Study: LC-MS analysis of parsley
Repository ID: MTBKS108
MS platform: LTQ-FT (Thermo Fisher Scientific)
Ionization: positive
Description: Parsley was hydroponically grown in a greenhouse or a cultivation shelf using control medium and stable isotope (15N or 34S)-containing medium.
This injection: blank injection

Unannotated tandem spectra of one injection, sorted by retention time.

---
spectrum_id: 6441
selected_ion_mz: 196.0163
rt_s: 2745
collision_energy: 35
peakList:
- [110.0308, 48]
- [132.9770, 47]
- [138.0345, 999]
- [139.1272, 220]
- [151.1399, 91]
- [151.9911, 118]
- [153.1233, 41]
- [154.9290, 903]
- [178.1722, 57]
- [182.1560, 49]

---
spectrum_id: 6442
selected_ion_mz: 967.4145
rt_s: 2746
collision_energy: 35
peakList:
- [793.0672, 234]
- [843.6296, 207]
- [847.0918, 265]
- [875.3544, 290]
- [920.6877, 280]
- [923.9622, 225]
- [938.9609, 999]
- [945.6622, 410]
- [950.4180, 327]
- [951.4134, 408]

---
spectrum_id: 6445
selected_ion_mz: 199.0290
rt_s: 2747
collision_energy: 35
peakList:
- [68.9749, 89]
- [81.0085, 128]
- [93.0883, 76]
- [94.9286, 95]
- [97.0078, 197]
- [107.0478, 100]
- [111.1063, 91]
- [114.0989, 62]
- [121.0517, 94]
- [157.9277, 999]

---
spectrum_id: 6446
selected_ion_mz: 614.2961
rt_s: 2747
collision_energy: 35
peakList:
- [425.2555, 271]
- [440.9926, 534]
- [494.3796, 476]
- [568.1631, 558]
- [572.0203, 312]
- [577.7779, 275]
- [579.1085, 503]
- [596.0798, 999]
- [603.4669, 280]
- [605.0513, 264]

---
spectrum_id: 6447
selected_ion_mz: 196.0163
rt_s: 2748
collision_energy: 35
peakList:
- [88.9962, 97]
- [133.1589, 67]
- [138.0963, 999]
- [139.0248, 119]
- [151.1491, 100]
- [151.8799, 45]
- [154.8387, 880]
- [177.1135, 51]
- [178.0467, 73]
- [184.2142, 51]

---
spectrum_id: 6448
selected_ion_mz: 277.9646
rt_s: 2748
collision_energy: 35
peakList:
- [217.1428, 78]
- [231.2198, 80]
- [232.1688, 97]
- [235.1881, 999]
- [236.2881, 183]
- [236.9286, 831]
- [240.2708, 58]
- [259.2105, 335]
- [260.1930, 294]
- [261.1332, 61]

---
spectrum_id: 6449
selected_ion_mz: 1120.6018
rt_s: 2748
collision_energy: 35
peakList:
- [778.2586, 173]
- [1082.5771, 999]
- [1092.5193, 892]

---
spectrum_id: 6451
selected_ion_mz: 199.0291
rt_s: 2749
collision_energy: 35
peakList:
- [69.0315, 86]
- [80.9715, 97]
- [83.0445, 194]
- [93.0362, 86]
- [95.0116, 91]
- [96.9644, 189]
- [107.0637, 106]
- [111.0266, 95]
- [120.9969, 82]
- [157.9821, 999]

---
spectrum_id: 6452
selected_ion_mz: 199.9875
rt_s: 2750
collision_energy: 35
peakList:
- [158.8719, 999]

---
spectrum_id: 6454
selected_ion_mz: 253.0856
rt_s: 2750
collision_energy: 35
peakList:
- [151.0897, 999]
- [175.0596, 146]
- [192.9848, 149]
- [195.0960, 380]
- [197.1708, 294]
- [211.9449, 401]
- [224.9569, 168]
- [234.9906, 817]
- [237.1975, 154]
- [238.1558, 145]

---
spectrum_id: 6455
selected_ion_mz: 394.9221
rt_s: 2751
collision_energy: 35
peakList:
- [237.2713, 102]
- [265.1172, 178]
- [298.9201, 134]
- [349.2136, 113]
- [354.0815, 310]
- [359.4175, 193]
- [363.1899, 184]
- [376.4350, 757]
- [377.2038, 999]
- [378.0002, 147]

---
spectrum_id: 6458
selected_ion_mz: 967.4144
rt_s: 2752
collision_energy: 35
peakList:
- [898.3820, 988]
- [906.2128, 197]
- [909.2536, 221]
- [912.6956, 525]
- [923.6550, 747]
- [936.7145, 894]
- [945.2609, 999]
- [948.9766, 189]

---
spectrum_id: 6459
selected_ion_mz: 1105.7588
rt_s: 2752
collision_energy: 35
peakList:
- [1062.0911, 488]
- [1081.5388, 465]
- [1087.0676, 999]
- [1097.9513, 167]

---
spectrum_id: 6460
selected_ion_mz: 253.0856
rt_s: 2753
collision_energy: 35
peakList:
- [150.9851, 999]
- [174.8940, 510]
- [195.1512, 289]
- [196.9095, 421]
- [209.1082, 349]
- [212.0610, 729]
- [225.2775, 505]
- [235.1669, 884]
- [238.1115, 298]
- [239.1828, 327]

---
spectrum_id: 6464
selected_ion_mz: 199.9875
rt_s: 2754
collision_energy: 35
peakList:
- [158.9057, 999]

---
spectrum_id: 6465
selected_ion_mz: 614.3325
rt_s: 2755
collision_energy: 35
peakList:
- [397.1990, 178]
- [408.9724, 158]
- [461.4568, 344]
- [500.3019, 193]
- [507.4565, 999]
- [567.8909, 158]
- [590.5053, 359]
- [595.9230, 901]
- [596.7482, 195]
- [602.9782, 173]

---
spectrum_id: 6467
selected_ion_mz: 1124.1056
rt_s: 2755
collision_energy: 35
peakList:
- [778.2363, 225]
- [860.4154, 690]
- [880.0587, 166]
- [891.0239, 309]
- [989.9961, 163]
- [991.3721, 745]
- [1050.1985, 101]
- [1105.6050, 999]

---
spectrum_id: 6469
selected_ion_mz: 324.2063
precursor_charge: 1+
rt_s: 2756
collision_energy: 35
peakList:
- [268.1263, 999]

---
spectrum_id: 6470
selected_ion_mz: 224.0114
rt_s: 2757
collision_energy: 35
peakList:
- [153.0745, 46]
- [182.9417, 999]
- [200.8610, 69]
- [205.0594, 51]
- [207.0648, 90]
- [208.1286, 55]

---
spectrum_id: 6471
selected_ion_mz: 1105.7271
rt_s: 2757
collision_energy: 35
peakList:
- [940.5654, 999]
- [1087.5361, 540]

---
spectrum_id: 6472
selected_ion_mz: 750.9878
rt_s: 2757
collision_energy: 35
peakList:
- [415.1662, 342]
- [577.1078, 137]
- [624.5256, 615]
- [704.7464, 203]
- [707.9598, 999]
- [714.9500, 289]
- [717.6047, 262]
- [725.7411, 158]
- [727.3946, 217]
- [732.7486, 813]

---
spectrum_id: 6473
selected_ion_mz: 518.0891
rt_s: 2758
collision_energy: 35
peakList:
- [195.2077, 153]
- [231.1411, 233]
- [331.1564, 259]
- [382.1935, 328]
- [471.2782, 356]
- [474.8375, 262]
- [499.3149, 324]
- [499.9900, 999]
- [500.9921, 903]
- [506.5898, 330]

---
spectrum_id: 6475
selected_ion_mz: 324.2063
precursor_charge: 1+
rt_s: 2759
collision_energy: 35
peakList:
- [268.1622, 999]

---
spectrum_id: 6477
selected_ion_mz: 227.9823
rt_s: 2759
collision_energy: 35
peakList:
- [186.9296, 999]

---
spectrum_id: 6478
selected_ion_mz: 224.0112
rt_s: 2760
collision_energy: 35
peakList:
- [152.0158, 57]
- [153.0673, 97]
- [182.8625, 999]
- [200.8351, 40]
- [205.0799, 48]
- [207.1394, 208]
- [208.1476, 83]

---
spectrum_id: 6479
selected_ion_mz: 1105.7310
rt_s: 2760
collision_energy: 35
peakList:
- [1063.4117, 999]
- [1073.8000, 350]
- [1087.2494, 289]

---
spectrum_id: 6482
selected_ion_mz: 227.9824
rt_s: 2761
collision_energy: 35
peakList:
- [186.9512, 999]
- [210.0179, 40]

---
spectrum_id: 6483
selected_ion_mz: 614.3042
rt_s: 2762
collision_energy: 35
peakList:
- [345.3091, 417]
- [520.7891, 399]
- [532.8776, 259]
- [554.2913, 330]
- [567.8240, 537]
- [570.0453, 500]
- [572.6642, 297]
- [578.1129, 450]
- [589.5078, 182]
- [595.8101, 999]

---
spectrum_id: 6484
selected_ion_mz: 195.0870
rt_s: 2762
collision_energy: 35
peakList:
- [88.9625, 137]
- [133.0782, 149]
- [137.9196, 999]
- [153.0092, 43]
- [153.9380, 63]
- [177.0438, 171]

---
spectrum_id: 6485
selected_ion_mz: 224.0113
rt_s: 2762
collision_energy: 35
peakList:
- [151.9970, 48]
- [153.0521, 82]
- [183.0063, 999]
- [200.8850, 79]
- [205.1760, 62]
- [206.1118, 86]
- [207.1387, 223]
- [208.0690, 78]

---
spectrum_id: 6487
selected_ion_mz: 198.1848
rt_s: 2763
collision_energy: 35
peakList:
- [69.0404, 421]
- [81.0051, 464]
- [82.9960, 999]
- [95.0086, 505]
- [97.0715, 883]
- [100.0894, 408]
- [107.0694, 515]
- [111.0377, 407]
- [121.0368, 524]
- [157.0112, 560]

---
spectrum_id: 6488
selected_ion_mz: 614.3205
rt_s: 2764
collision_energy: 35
peakList:
- [482.5014, 294]
- [488.0160, 410]
- [549.9340, 520]
- [568.1365, 294]
- [577.9632, 635]
- [578.8192, 264]
- [596.2017, 999]
- [602.2930, 409]
- [604.5141, 505]
- [612.7787, 310]

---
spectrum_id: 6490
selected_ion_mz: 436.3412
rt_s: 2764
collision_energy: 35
peakList:
- [372.9640, 45]
- [391.2174, 999]
- [392.9829, 84]
- [394.0985, 50]
- [394.9248, 117]
- [395.9908, 67]
- [412.7236, 68]
- [418.5026, 102]
- [421.1097, 126]
- [426.9512, 55]

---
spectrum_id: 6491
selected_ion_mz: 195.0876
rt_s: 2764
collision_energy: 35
peakList:
- [89.0338, 135]
- [132.9831, 123]
- [137.9592, 999]
- [151.0211, 81]
- [153.9570, 49]
- [177.1030, 160]

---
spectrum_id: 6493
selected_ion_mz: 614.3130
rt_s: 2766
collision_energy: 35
peakList:
- [517.1598, 353]
- [550.1559, 283]
- [557.1323, 266]
- [567.9232, 999]
- [572.0708, 342]
- [573.2458, 404]
- [585.0729, 266]
- [585.9654, 317]
- [596.0665, 419]
- [597.3021, 430]

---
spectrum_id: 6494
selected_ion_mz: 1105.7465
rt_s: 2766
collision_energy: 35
peakList:
- [1047.9829, 428]
- [1069.5659, 999]
- [1088.5146, 169]

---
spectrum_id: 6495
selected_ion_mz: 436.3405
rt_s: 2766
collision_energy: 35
peakList:
- [148.8896, 99]
- [228.1894, 44]
- [278.7370, 53]
- [391.0366, 999]
- [394.9154, 103]
- [412.7719, 48]
- [419.0754, 112]

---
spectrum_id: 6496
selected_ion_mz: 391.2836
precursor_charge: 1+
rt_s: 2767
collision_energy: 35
peakList:
- [149.0122, 999]
- [150.0541, 502]
- [167.0050, 262]
- [228.9506, 105]
- [279.0620, 149]
- [280.0034, 363]
- [347.2038, 100]
- [350.4100, 100]
- [374.1574, 408]
- [375.3404, 210]

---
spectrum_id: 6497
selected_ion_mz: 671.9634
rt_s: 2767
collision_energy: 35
peakList:
- [263.2401, 235]
- [373.3936, 165]
- [527.8610, 253]
- [541.5191, 209]
- [566.3705, 253]
- [600.2697, 183]
- [612.3141, 304]
- [626.1013, 445]
- [646.9991, 174]
- [653.5852, 999]

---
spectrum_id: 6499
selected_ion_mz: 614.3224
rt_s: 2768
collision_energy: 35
peakList:
- [522.1424, 192]
- [573.0355, 303]
- [577.7803, 361]
- [588.0322, 249]
- [590.9141, 260]
- [595.8544, 999]
- [597.1094, 639]
- [602.2513, 339]
- [605.9510, 381]
- [607.6713, 163]

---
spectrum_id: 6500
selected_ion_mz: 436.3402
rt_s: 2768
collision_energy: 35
peakList:
- [243.1929, 54]
- [337.0655, 57]
- [373.0527, 56]
- [377.1795, 68]
- [390.4758, 249]
- [391.1561, 999]
- [394.9218, 156]
- [418.1117, 150]
- [419.2920, 130]
- [428.3567, 87]

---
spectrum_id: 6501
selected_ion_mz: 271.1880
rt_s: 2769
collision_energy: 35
peakList:
- [168.8290, 74]
- [171.0083, 115]
- [181.0597, 106]
- [197.1207, 98]
- [211.1387, 161]
- [225.0652, 111]
- [230.0583, 267]
- [253.1696, 999]
- [254.3064, 73]
- [255.1959, 69]

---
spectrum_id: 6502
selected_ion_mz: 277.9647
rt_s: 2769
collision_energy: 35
peakList:
- [198.1236, 43]
- [235.1699, 999]
- [236.1829, 305]
- [237.0618, 684]
- [249.0963, 43]
- [254.8588, 71]
- [259.2495, 125]
- [260.1605, 268]

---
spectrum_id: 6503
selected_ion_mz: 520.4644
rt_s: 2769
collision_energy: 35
peakList:
- [273.9305, 218]
- [312.2744, 265]
- [341.3851, 209]
- [473.8986, 400]
- [478.9816, 644]
- [484.0158, 278]
- [501.9308, 896]
- [502.7297, 999]
- [503.4431, 460]
- [506.2783, 532]

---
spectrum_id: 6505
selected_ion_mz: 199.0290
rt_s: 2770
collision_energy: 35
peakList:
- [68.9661, 95]
- [81.0197, 90]
- [82.9769, 221]
- [93.0536, 90]
- [95.0316, 152]
- [97.0695, 176]
- [99.9772, 89]
- [106.9112, 110]
- [121.0406, 111]
- [157.9162, 999]

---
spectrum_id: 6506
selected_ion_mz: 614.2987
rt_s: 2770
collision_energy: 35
peakList:
- [358.1354, 256]
- [482.1547, 254]
- [536.7078, 352]
- [552.2231, 562]
- [576.3800, 389]
- [596.0140, 999]
- [596.9476, 251]
- [598.3913, 446]
- [601.2357, 404]
- [609.2347, 865]

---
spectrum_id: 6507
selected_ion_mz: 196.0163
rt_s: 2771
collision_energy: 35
peakList:
- [137.1551, 64]
- [138.0705, 999]
- [139.1007, 126]
- [151.1062, 59]
- [152.0062, 55]
- [154.9482, 809]
- [172.9396, 50]
- [177.1780, 66]
- [178.0966, 115]
- [184.1851, 68]

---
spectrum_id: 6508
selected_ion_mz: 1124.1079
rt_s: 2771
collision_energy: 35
peakList:
- [779.1766, 301]
- [781.5411, 281]
- [957.5671, 393]
- [982.8137, 350]
- [990.3035, 346]
- [992.0696, 255]
- [1080.1018, 469]
- [1095.9814, 463]
- [1105.4044, 414]
- [1115.8796, 999]

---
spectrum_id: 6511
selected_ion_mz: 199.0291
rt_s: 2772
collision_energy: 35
peakList:
- [69.0057, 68]
- [80.9473, 102]
- [83.0695, 122]
- [94.9709, 88]
- [97.0873, 152]
- [107.0805, 93]
- [110.8822, 90]
- [114.0607, 58]
- [121.1072, 63]
- [157.9066, 999]

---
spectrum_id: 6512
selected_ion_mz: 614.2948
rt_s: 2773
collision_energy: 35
peakList:
- [228.1878, 187]
- [261.2011, 280]
- [352.4093, 234]
- [497.3336, 281]
- [538.0505, 200]
- [545.6851, 335]
- [589.2701, 271]
- [594.2287, 196]
- [595.6912, 999]
- [596.5297, 191]

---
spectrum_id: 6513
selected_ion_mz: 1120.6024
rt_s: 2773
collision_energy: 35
peakList:
- [646.1172, 535]
- [665.9379, 208]
- [878.3481, 999]
- [889.9176, 159]
- [989.9950, 439]
- [1024.8097, 375]
- [1084.4342, 819]
- [1102.8804, 370]

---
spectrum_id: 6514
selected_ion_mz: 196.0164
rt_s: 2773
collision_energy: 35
peakList:
- [89.0822, 48]
- [138.0209, 999]
- [139.0024, 155]
- [151.0371, 46]
- [152.0269, 76]
- [154.9336, 946]
- [177.0818, 90]
- [178.0565, 118]

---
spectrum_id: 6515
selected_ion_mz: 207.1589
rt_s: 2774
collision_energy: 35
peakList:
- [88.9794, 237]
- [133.0465, 582]
- [144.9986, 232]
- [151.0777, 999]
- [166.0302, 56]
- [189.1715, 109]

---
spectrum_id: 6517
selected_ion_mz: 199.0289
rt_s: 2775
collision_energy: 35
peakList:
- [68.9751, 91]
- [81.0678, 136]
- [83.0113, 240]
- [93.0639, 121]
- [94.9788, 159]
- [97.0535, 231]
- [107.0206, 120]
- [111.1034, 103]
- [121.0337, 125]
- [157.9752, 999]

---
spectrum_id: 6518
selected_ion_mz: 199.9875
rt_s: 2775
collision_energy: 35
peakList:
- [158.8412, 999]

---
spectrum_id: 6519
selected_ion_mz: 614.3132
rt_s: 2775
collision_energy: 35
peakList:
- [262.2193, 162]
- [524.4026, 261]
- [559.2802, 165]
- [573.2650, 235]
- [582.4756, 181]
- [586.1558, 230]
- [590.2957, 174]
- [595.6086, 190]
- [596.3895, 999]
- [608.9094, 171]

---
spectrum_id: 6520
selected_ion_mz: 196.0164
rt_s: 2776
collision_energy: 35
peakList:
- [133.1025, 62]
- [137.9718, 999]
- [139.0712, 118]
- [151.9916, 76]
- [154.9482, 733]
- [168.0546, 40]
- [177.0581, 57]
- [178.0276, 77]

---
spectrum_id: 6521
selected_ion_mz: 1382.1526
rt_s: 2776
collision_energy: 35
peakList:
- [1303.7192, 999]
- [1363.6824, 808]

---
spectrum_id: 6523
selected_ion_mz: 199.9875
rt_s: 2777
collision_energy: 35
peakList:
- [158.9424, 999]

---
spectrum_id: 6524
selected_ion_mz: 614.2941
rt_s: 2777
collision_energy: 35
peakList:
- [497.3238, 772]
- [567.9075, 312]
- [568.5355, 449]
- [569.8370, 999]
- [575.0885, 471]
- [581.5709, 375]
- [588.7743, 789]
- [595.4123, 420]
- [596.1299, 762]
- [597.1474, 308]

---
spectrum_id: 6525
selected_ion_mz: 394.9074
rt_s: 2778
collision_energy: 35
peakList:
- [150.9672, 269]
- [247.2227, 253]
- [269.2114, 232]
- [339.0894, 288]
- [348.2188, 212]
- [349.1450, 260]
- [350.9573, 199]
- [353.0187, 325]
- [353.8316, 288]
- [377.3521, 999]

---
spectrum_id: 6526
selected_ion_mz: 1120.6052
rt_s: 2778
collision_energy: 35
peakList:
- [910.8201, 999]
- [1075.6298, 505]

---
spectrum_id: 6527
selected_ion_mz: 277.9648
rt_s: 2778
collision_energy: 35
peakList:
- [216.8414, 51]
- [221.1344, 91]
- [231.0439, 171]
- [233.2667, 41]
- [235.2141, 999]
- [236.2482, 154]
- [236.9778, 918]
- [242.8918, 45]
- [259.2137, 81]
- [259.9221, 185]

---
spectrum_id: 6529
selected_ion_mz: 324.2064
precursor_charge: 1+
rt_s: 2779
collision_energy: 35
peakList:
- [268.1672, 999]

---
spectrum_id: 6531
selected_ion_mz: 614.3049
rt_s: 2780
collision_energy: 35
peakList:
- [394.2481, 194]
- [408.2201, 333]
- [501.7092, 218]
- [506.0047, 181]
- [555.8322, 356]
- [567.7983, 822]
- [571.1182, 836]
- [572.7773, 999]
- [578.2022, 233]
- [595.7874, 983]

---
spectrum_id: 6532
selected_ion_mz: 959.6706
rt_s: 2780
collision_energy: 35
peakList:
- [829.4642, 217]
- [853.7294, 999]
- [869.7918, 252]
- [920.7933, 402]
- [921.4746, 468]
- [926.9855, 388]
- [932.8593, 182]
- [937.7232, 687]
- [941.1569, 194]
- [941.8533, 310]

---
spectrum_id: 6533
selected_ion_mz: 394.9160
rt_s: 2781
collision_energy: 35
peakList:
- [134.1798, 250]
- [150.0498, 278]
- [249.0848, 173]
- [275.2544, 379]
- [294.1273, 214]
- [307.0990, 195]
- [339.0891, 262]
- [350.3429, 507]
- [376.3295, 664]
- [377.3316, 999]

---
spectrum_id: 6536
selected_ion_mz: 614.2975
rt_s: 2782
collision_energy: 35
peakList:
- [360.3349, 217]
- [416.9865, 174]
- [489.9042, 113]
- [550.9687, 128]
- [552.5822, 165]
- [555.3274, 142]
- [567.9404, 379]
- [568.8042, 161]
- [595.5323, 143]
- [596.2928, 999]

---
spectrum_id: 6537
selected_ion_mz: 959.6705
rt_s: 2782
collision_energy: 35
peakList:
- [802.7037, 687]
- [833.2822, 135]
- [834.1627, 333]
- [847.5659, 248]
- [862.4866, 574]
- [913.7197, 172]
- [917.8051, 739]
- [940.6318, 999]
- [941.4926, 561]
- [942.1602, 448]

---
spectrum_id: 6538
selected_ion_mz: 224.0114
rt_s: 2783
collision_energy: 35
peakList:
- [153.0454, 118]
- [182.8845, 999]
- [196.0170, 77]
- [205.1165, 40]
- [206.0787, 59]
- [207.0381, 160]
- [208.0164, 115]

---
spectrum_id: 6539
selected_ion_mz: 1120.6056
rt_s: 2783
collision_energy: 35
peakList:
- [655.3638, 123]
- [770.0725, 459]
- [778.1203, 643]
- [1000.6761, 606]
- [1004.5898, 186]
- [1090.4471, 217]
- [1102.1562, 999]

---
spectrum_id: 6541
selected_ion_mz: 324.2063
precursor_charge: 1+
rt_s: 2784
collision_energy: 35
peakList:
- [268.1519, 999]

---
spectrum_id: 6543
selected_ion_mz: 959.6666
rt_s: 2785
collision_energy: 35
peakList:
- [527.5477, 544]
- [800.6912, 466]
- [870.2881, 582]
- [873.8268, 552]
- [913.3525, 811]
- [919.1907, 462]
- [922.7113, 661]
- [936.0552, 400]
- [941.6181, 999]
- [943.7891, 648]

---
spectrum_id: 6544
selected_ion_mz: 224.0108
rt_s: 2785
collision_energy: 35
peakList:
- [152.0878, 66]
- [153.0623, 48]
- [182.9730, 999]
- [200.8065, 88]
- [205.1368, 46]
- [207.1708, 119]
- [208.0604, 54]

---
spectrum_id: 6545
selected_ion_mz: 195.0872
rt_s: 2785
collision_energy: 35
peakList:
- [88.9697, 116]
- [132.9753, 178]
- [138.0728, 999]
- [151.1150, 72]
- [154.0412, 50]
- [177.1123, 145]

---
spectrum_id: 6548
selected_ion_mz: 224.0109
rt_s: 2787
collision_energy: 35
peakList:
- [153.0547, 70]
- [182.8757, 999]
- [207.1695, 287]
- [208.1353, 107]

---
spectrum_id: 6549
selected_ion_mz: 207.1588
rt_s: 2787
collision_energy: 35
peakList:
- [89.0344, 205]
- [132.9661, 487]
- [145.0619, 390]
- [150.9672, 999]
- [165.8441, 46]
- [189.1471, 124]

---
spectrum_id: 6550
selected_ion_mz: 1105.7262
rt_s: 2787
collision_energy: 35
peakList:
- [971.6876, 527]
- [1033.8345, 127]
- [1037.7327, 638]
- [1061.8444, 999]
- [1070.0454, 662]
- [1088.7194, 781]

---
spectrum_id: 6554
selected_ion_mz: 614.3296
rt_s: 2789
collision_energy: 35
peakList:
- [349.8325, 304]
- [525.9720, 302]
- [551.2132, 463]
- [567.9362, 508]
- [578.1089, 689]
- [587.6805, 322]
- [593.1887, 959]
- [596.0223, 820]
- [596.9073, 999]
- [606.2259, 551]

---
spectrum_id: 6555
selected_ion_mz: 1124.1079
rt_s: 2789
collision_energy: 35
peakList:
- [679.9352, 480]
- [891.3997, 654]
- [958.7914, 475]
- [991.1310, 929]
- [1036.7957, 720]
- [1059.8037, 587]
- [1090.7964, 999]

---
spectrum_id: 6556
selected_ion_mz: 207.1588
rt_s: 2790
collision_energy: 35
peakList:
- [88.8944, 213]
- [133.0306, 462]
- [145.0362, 223]
- [151.0138, 999]
- [166.0172, 52]
- [179.0048, 43]
- [189.0548, 140]

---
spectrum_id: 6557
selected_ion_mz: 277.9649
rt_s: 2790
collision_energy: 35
peakList:
- [218.9144, 83]
- [231.0386, 75]
- [235.1610, 720]
- [236.9023, 999]
- [249.9257, 79]
- [259.2879, 45]
- [260.1574, 233]

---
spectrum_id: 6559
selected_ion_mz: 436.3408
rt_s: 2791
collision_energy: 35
peakList:
- [148.8769, 78]
- [348.4050, 45]
- [355.0421, 50]
- [356.3412, 57]
- [390.9817, 999]
- [394.8254, 145]
- [400.0100, 45]
- [414.8456, 60]
- [418.1757, 116]
- [419.2178, 43]

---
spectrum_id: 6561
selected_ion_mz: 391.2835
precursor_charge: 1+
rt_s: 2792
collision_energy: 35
peakList:
- [149.0065, 999]
- [149.9154, 682]
- [167.1485, 345]
- [168.1684, 156]
- [280.2019, 235]
- [343.2606, 137]
- [347.7646, 185]
- [355.9553, 111]
- [371.3836, 251]
- [374.3051, 413]

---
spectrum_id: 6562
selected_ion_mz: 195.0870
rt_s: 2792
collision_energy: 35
peakList:
- [89.0460, 77]
- [133.0656, 108]
- [138.0561, 999]
- [151.0993, 61]
- [153.8619, 51]
- [177.0970, 91]

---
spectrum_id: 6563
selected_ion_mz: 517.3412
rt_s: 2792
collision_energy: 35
peakList:
- [325.7774, 191]
- [415.0223, 292]
- [458.0419, 255]
- [465.7627, 205]
- [470.3511, 275]
- [475.9678, 748]
- [476.8259, 190]
- [481.3371, 177]
- [498.7924, 999]
- [499.7679, 310]

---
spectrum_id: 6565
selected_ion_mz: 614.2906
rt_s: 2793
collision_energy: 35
peakList:
- [223.1019, 175]
- [401.1472, 172]
- [508.2581, 290]
- [518.0811, 202]
- [533.1680, 224]
- [567.9070, 256]
- [573.1277, 234]
- [578.0215, 440]
- [595.8809, 856]
- [596.8078, 999]

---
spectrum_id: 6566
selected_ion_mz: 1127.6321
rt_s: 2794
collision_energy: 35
peakList:
- [796.0951, 217]
- [838.8555, 98]
- [1053.5427, 226]
- [1083.6294, 262]
- [1105.5090, 650]
- [1109.6819, 999]

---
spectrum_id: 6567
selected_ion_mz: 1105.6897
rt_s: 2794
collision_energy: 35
peakList:
- [977.7697, 999]
- [1048.7242, 571]

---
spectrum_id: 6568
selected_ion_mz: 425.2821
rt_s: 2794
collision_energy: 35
peakList:
- [175.1996, 118]
- [211.0912, 182]
- [233.1122, 485]
- [253.0903, 128]
- [311.2488, 174]
- [383.4064, 701]
- [384.1887, 184]
- [397.2932, 130]
- [407.3825, 999]
- [408.4403, 362]

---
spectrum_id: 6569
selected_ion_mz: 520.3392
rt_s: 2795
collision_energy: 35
peakList:
- [220.7984, 270]
- [273.2997, 230]
- [403.1168, 259]
- [404.1174, 304]
- [483.7579, 330]
- [484.7861, 691]
- [498.8738, 344]
- [500.9567, 808]
- [502.0609, 895]
- [503.1649, 999]

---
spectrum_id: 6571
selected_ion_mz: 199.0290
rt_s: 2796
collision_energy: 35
peakList:
- [68.9616, 110]
- [80.9646, 110]
- [83.0407, 211]
- [92.9774, 101]
- [95.0291, 140]
- [97.0656, 221]
- [106.9488, 136]
- [110.9467, 138]
- [120.9601, 122]
- [157.9802, 999]

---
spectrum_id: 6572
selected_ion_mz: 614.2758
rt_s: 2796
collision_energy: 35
peakList:
- [417.4598, 258]
- [472.7716, 297]
- [534.4025, 306]
- [551.3068, 244]
- [578.8359, 266]
- [586.1551, 278]
- [592.0062, 456]
- [595.4167, 588]
- [596.2536, 999]
- [599.2060, 701]

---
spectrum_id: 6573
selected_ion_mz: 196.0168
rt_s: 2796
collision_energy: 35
peakList:
- [88.9994, 75]
- [133.1581, 72]
- [138.0250, 999]
- [139.0894, 187]
- [151.1239, 49]
- [151.9377, 73]
- [154.0997, 44]
- [154.9624, 683]
- [178.0903, 80]

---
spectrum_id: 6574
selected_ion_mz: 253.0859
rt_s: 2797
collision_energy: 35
peakList:
- [110.9082, 160]
- [151.0068, 999]
- [174.8553, 162]
- [177.1250, 173]
- [195.1325, 218]
- [212.0011, 416]
- [217.2121, 163]
- [225.1885, 544]
- [231.7791, 232]
- [235.1665, 924]

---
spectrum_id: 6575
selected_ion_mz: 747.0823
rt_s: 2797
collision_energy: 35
peakList:
- [437.3673, 765]
- [596.9671, 530]
- [649.1906, 309]
- [650.7122, 504]
- [685.2555, 505]
- [700.9561, 469]
- [719.6641, 339]
- [725.5919, 999]
- [728.7789, 344]
- [738.7346, 264]

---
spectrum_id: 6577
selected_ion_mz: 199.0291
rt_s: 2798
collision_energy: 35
peakList:
- [68.9415, 105]
- [80.9981, 84]
- [83.0043, 189]
- [86.0911, 71]
- [95.0351, 112]
- [96.9267, 189]
- [107.0028, 105]
- [111.1241, 91]
- [120.9924, 87]
- [157.9919, 999]

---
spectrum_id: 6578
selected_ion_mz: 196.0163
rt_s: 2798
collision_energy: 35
peakList:
- [89.0379, 45]
- [110.0452, 51]
- [133.0523, 47]
- [137.9360, 999]
- [139.0134, 180]
- [151.1865, 42]
- [152.0426, 48]
- [154.9628, 851]
- [177.1825, 57]
- [178.1044, 111]

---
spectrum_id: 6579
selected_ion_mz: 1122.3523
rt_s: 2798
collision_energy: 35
peakList:
- [768.3127, 55]
- [777.9675, 226]
- [778.7723, 71]
- [790.1111, 56]
- [878.0991, 91]
- [878.9697, 101]
- [890.1732, 186]
- [990.1716, 999]
- [991.2451, 239]
- [1107.4767, 56]

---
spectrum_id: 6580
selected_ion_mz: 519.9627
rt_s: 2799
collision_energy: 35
peakList:
- [236.8399, 276]
- [303.2793, 252]
- [448.9419, 406]
- [479.1584, 287]
- [489.5966, 336]
- [491.4869, 216]
- [497.4074, 249]
- [501.6984, 999]
- [502.5218, 775]
- [503.4648, 704]

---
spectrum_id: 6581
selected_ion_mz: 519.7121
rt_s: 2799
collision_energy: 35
peakList:
- [298.8659, 194]
- [306.3090, 249]
- [444.7081, 267]
- [459.1959, 380]
- [472.6642, 226]
- [474.1349, 271]
- [478.9296, 217]
- [483.0981, 999]
- [498.7593, 240]
- [502.0245, 528]

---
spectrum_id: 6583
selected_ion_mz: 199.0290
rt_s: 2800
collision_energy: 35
peakList:
- [69.0758, 84]
- [81.0648, 90]
- [82.9758, 205]
- [92.9842, 70]
- [94.9937, 92]
- [96.9351, 224]
- [107.0313, 101]
- [111.0841, 98]
- [121.1107, 83]
- [157.8659, 999]

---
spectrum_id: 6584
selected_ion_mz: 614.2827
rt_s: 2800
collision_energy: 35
peakList:
- [221.2029, 333]
- [270.7539, 799]
- [484.3785, 398]
- [537.1478, 320]
- [568.1310, 859]
- [572.9233, 413]
- [595.5793, 999]
- [596.5102, 680]
- [600.0817, 677]
- [605.2962, 368]

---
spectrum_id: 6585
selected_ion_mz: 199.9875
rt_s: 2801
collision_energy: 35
peakList:
- [158.8416, 999]

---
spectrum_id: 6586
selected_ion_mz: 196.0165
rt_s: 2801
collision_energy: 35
peakList:
- [133.0557, 61]
- [138.1337, 999]
- [139.0467, 133]
- [151.9797, 50]
- [154.9248, 622]
- [178.0882, 48]
- [184.2072, 59]

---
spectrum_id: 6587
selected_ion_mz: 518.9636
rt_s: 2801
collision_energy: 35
peakList:
- [363.1723, 142]
- [370.2149, 93]
- [413.2921, 82]
- [471.1955, 107]
- [474.7812, 205]
- [483.1662, 256]
- [490.1749, 142]
- [500.9479, 999]
- [502.3533, 318]
- [503.2895, 211]

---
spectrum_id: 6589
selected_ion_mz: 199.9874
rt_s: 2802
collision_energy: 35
peakList:
- [158.8681, 999]

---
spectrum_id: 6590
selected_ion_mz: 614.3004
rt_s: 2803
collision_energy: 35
peakList:
- [199.0712, 216]
- [373.1500, 281]
- [509.2987, 179]
- [577.8449, 223]
- [579.2094, 353]
- [587.6397, 229]
- [591.4147, 330]
- [595.0321, 176]
- [596.2502, 999]
- [600.3089, 554]

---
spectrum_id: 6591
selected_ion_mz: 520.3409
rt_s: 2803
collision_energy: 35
peakList:
- [310.0501, 138]
- [323.1627, 129]
- [415.2168, 139]
- [424.7617, 107]
- [474.0956, 166]
- [484.2963, 202]
- [501.6703, 288]
- [502.4785, 999]
- [503.2709, 801]
- [503.9364, 228]

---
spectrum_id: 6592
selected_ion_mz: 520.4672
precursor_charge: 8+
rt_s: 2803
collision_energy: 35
peakList:
- [463.2145, 379]
- [467.4772, 418]
- [478.9175, 245]
- [485.3340, 699]
- [491.6157, 560]
- [500.3761, 279]
- [502.0687, 925]
- [503.2907, 999]
- [515.1416, 314]
- [818.6856, 274]

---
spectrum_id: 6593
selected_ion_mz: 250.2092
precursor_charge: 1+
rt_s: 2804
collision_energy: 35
peakList:
- [115.0742, 73]
- [173.0531, 112]
- [174.0914, 399]
- [180.0480, 90]
- [204.0969, 57]
- [208.9723, 999]
- [226.8226, 186]
- [232.0000, 277]
- [233.8902, 82]

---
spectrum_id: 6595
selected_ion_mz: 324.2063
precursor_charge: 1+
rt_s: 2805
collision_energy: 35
peakList:
- [268.1538, 999]

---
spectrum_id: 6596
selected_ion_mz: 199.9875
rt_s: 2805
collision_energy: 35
peakList:
- [158.8595, 999]

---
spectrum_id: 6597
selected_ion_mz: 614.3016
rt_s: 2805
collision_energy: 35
peakList:
- [413.4691, 213]
- [524.5118, 198]
- [558.8978, 188]
- [574.3261, 314]
- [576.6423, 224]
- [577.4280, 265]
- [578.4933, 854]
- [596.0049, 999]
- [596.7621, 270]
- [606.2934, 238]

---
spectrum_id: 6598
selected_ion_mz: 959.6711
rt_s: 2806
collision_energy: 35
peakList:
- [715.9216, 412]
- [806.7808, 232]
- [835.8510, 183]
- [886.2160, 183]
- [894.8995, 742]
- [913.7635, 999]
- [933.3729, 309]
- [938.4732, 432]
- [941.0483, 158]

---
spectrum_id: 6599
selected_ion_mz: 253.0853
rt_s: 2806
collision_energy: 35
peakList:
- [151.1533, 480]
- [175.1503, 204]
- [177.0539, 268]
- [195.0077, 246]
- [197.1719, 212]
- [211.1584, 102]
- [212.0907, 267]
- [217.2017, 113]
- [225.1680, 271]
- [235.2280, 999]

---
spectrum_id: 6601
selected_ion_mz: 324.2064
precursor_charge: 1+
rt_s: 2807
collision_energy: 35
peakList:
- [268.1790, 999]

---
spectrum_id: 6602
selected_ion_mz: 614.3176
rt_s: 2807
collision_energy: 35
peakList:
- [540.3018, 344]
- [556.2604, 572]
- [572.9312, 999]
- [576.3835, 424]
- [578.6039, 372]
- [586.9179, 425]
- [595.6233, 550]
- [596.3140, 527]
- [597.1038, 422]
- [602.6254, 513]
